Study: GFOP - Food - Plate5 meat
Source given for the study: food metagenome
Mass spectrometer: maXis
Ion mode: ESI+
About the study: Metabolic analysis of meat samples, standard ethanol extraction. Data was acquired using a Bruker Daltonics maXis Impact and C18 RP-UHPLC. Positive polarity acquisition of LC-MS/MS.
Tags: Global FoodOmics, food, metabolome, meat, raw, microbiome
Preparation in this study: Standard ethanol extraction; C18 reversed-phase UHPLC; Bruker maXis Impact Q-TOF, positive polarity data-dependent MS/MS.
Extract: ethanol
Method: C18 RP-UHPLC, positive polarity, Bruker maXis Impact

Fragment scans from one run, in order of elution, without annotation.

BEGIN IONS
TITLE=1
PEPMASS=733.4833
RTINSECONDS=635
86.0972 16
124.9992 21
184.0760 999
185.0786 72
186.0808 14
227.2040 49
228.2039 16
255.2366 50
283.2682 81
284.2711 15
693.4975 14
730.5875 14
731.5826 13
733.4830 613
END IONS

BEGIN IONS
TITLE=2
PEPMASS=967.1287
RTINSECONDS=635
89.0608 15
133.0865 21
171.1403 240
172.1446 42
177.1151 14
183.1774 25
199.1725 59
227.2044 412
228.2065 81
255.2357 26
964.1511 30
964.6466 63
965.1405 34
967.1261 999
END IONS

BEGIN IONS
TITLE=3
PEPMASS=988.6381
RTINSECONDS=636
89.0612 24
133.0883 39
171.1407 243
172.1453 44
177.1177 28
199.1727 58
227.2033 506
228.2063 62
255.2363 36
525.3076 23
900.5861 17
986.1601 62
986.6594 65
988.6367 999
END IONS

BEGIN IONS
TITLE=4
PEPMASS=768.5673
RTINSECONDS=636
95.0870 15
119.0879 15
125.0022 15
184.0759 999
185.0791 65
203.1821 26
330.2844 38
341.3101 155
342.3137 38
361.2783 17
627.5446 458
628.5479 211
629.5510 57
766.5868 82
END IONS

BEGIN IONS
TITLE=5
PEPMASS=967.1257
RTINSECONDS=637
171.1395 158
172.1458 21
183.1762 20
199.1728 62
227.2039 404
228.2072 66
255.2367 30
443.3025 13
531.3557 12
956.1346 16
964.1415 29
964.6409 57
965.1498 41
967.1256 999
END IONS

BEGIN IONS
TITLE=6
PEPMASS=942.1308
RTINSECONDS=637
89.0617 29
133.0887 40
171.1398 466
172.1437 61
177.1151 27
183.1781 73
199.1720 129
227.2042 999
228.2055 176
255.2355 40
639.5771 35
640.5897 26
939.6061 25
942.1340 84
END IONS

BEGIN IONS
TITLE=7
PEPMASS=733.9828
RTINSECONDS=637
164.0105 13
184.0761 999
185.0788 69
186.0815 17
199.1726 12
227.2086 25
255.2391 20
283.2670 40
284.2703 12
311.2964 18
361.2860 15
693.5013 18
732.4816 16
733.9836 280
END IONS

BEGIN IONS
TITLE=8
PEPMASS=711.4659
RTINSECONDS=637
97.1037 49
123.1191 59
184.0743 107
227.2028 61
255.2324 41
283.2653 77
293.2916 77
312.3008 31
337.2790 754
338.2823 175
339.2939 37
378.2801 118
573.5320 95
711.4669 999
END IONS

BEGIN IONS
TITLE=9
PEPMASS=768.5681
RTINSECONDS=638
86.0981 13
125.0014 19
184.0759 999
185.0797 62
203.1818 20
267.2730 17
330.2841 26
341.3109 130
342.3126 31
395.3203 11
627.5442 363
628.5480 178
629.5510 37
766.5859 94
END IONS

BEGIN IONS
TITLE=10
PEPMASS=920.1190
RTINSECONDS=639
127.1142 27
133.0871 60
146.9859 29
171.1402 524
172.1422 73
183.1778 62
184.0739 39
199.1722 127
227.2041 999
228.2074 162
255.2328 56
758.5761 30
780.5622 38
920.1153 81
END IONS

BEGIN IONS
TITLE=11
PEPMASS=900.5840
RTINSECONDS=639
133.0852 11
171.1409 167
172.1446 23
183.1764 17
184.0727 12
199.1724 88
200.1772 9
227.2036 425
228.2071 75
229.2090 11
255.2402 10
898.1079 36
898.6125 29
900.5826 999
END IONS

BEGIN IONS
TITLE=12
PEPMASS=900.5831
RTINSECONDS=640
95.0878 10
133.0871 13
171.1398 203
172.1435 23
183.1763 35
199.1716 51
200.1770 15
227.2041 352
228.2063 56
255.2367 22
531.3611 9
898.1028 23
898.6093 30
900.5822 999
END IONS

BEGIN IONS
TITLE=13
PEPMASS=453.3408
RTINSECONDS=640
187.0390 999
453.3433 111
END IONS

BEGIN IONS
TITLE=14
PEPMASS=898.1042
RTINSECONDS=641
109.1025 31
127.1147 34
133.0870 31
171.1405 523
172.1449 49
183.1776 27
199.1716 114
200.1784 23
227.2030 999
228.2067 118
255.2361 79
487.3241 29
895.5716 24
898.1021 70
END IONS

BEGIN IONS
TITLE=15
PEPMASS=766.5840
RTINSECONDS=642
125.0006 16
184.0756 999
185.0786 59
203.1816 14
330.2838 17
341.3093 81
342.3122 15
526.3368 14
627.5436 260
628.5473 102
629.5535 18
766.5856 100
END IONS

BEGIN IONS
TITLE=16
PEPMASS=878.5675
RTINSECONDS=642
171.1393 135
183.1765 26
184.0783 21
199.1712 44
227.2033 340
228.2063 48
255.2358 31
284.0033 22
305.9845 238
306.9874 39
575.5128 39
874.6190 26
876.0932 21
878.5684 999
END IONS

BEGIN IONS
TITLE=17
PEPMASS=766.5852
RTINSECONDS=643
125.0015 15
184.0758 999
185.0788 65
203.1819 16
330.2839 13
341.3095 69
342.3128 15
526.3379 11
627.5438 214
628.5486 79
629.5507 17
766.5840 107
END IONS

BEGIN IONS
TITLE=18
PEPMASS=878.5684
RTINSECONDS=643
171.1390 203
184.0760 30
199.1720 54
227.2037 364
228.2073 51
283.9993 40
305.9842 366
306.9862 54
575.5104 47
576.5168 28
874.6149 56
875.1193 32
876.5920 26
878.5684 999
END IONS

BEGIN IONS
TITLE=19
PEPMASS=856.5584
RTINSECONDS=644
133.0876 14
171.1396 135
172.1438 25
183.1771 24
184.0775 31
199.1721 57
227.2031 348
228.2063 49
268.0059 24
284.0001 35
575.5045 26
854.0735 14
854.5833 20
856.5563 999
END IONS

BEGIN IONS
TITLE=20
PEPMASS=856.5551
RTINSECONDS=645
171.1400 184
172.1438 17
183.1777 30
184.0762 32
199.1707 50
227.2028 273
228.2077 62
255.2369 19
268.0108 21
284.0021 31
575.5125 25
854.0685 20
854.5609 16
856.5556 999
END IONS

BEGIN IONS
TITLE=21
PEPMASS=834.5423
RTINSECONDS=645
117.0937 19
171.1401 139
184.0768 69
199.1740 61
227.2034 285
228.2072 58
409.2706 21
438.2974 25
467.3185 32
502.3350 22
575.5134 22
779.1622 22
795.5579 17
834.5420 999
END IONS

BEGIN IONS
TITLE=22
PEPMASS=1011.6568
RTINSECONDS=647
133.0864 42
227.2023 264
228.2056 43
255.2362 93
283.2664 85
311.2993 296
312.3014 73
525.3004 25
923.5972 69
924.1063 88
924.6127 52
1009.1695 60
1009.6807 68
1011.6569 999
END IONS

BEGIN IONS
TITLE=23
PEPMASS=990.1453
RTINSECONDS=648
133.0877 42
227.2038 207
228.2074 27
255.2375 76
283.2658 79
311.2989 270
312.3031 70
902.0935 18
902.5948 27
903.0986 16
987.1636 35
987.6590 34
988.1670 32
990.1462 999
END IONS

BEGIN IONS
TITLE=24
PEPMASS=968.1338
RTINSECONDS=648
133.0859 28
177.1162 29
227.2039 191
228.2067 23
255.2355 103
256.2422 22
283.2670 117
284.2719 20
311.3000 195
312.3042 49
965.1573 24
965.6488 61
966.1467 32
968.1310 999
END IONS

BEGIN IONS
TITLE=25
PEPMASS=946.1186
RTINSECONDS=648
133.0836 30
227.2039 139
255.2359 93
256.2386 25
283.2676 91
284.2696 30
311.2995 124
312.2992 34
721.4892 30
780.5608 89
781.5707 30
943.6469 41
944.1332 33
946.1187 999
END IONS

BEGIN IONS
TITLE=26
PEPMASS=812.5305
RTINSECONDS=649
127.1145 25
171.1397 81
172.1444 20
184.0753 387
185.0771 58
199.1711 50
227.2038 270
228.2079 31
809.6028 38
810.0513 17
810.6161 31
812.5283 999
END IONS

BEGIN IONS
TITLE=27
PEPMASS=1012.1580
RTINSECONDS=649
133.0873 47
227.2023 210
228.2075 48
255.2357 92
283.2710 60
311.2982 261
312.3006 44
923.5962 62
924.0992 235
924.6057 198
925.1061 97
1009.6753 60
1010.1678 43
1012.1566 999
END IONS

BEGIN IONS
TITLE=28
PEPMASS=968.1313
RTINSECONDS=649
133.0873 28
227.2038 189
228.2102 23
255.2353 64
283.2660 67
311.2980 224
312.3006 34
525.2934 18
880.0760 20
880.5909 19
881.0797 19
965.6392 28
966.1249 17
968.1328 999
END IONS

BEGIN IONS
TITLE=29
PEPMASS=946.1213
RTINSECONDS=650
133.0870 21
227.2036 191
228.2044 24
255.2359 69
256.2391 18
283.2667 69
311.2990 155
312.3028 48
721.4880 17
780.5621 57
943.1352 23
943.6322 28
944.1215 28
946.1188 999
END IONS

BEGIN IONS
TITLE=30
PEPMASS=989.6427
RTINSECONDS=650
133.0865 51
227.2041 259
228.2069 37
255.2361 71
283.2689 47
311.2978 279
312.2978 43
901.5901 179
902.0938 193
902.5955 176
903.0931 50
987.1656 58
987.6570 58
989.6411 999
END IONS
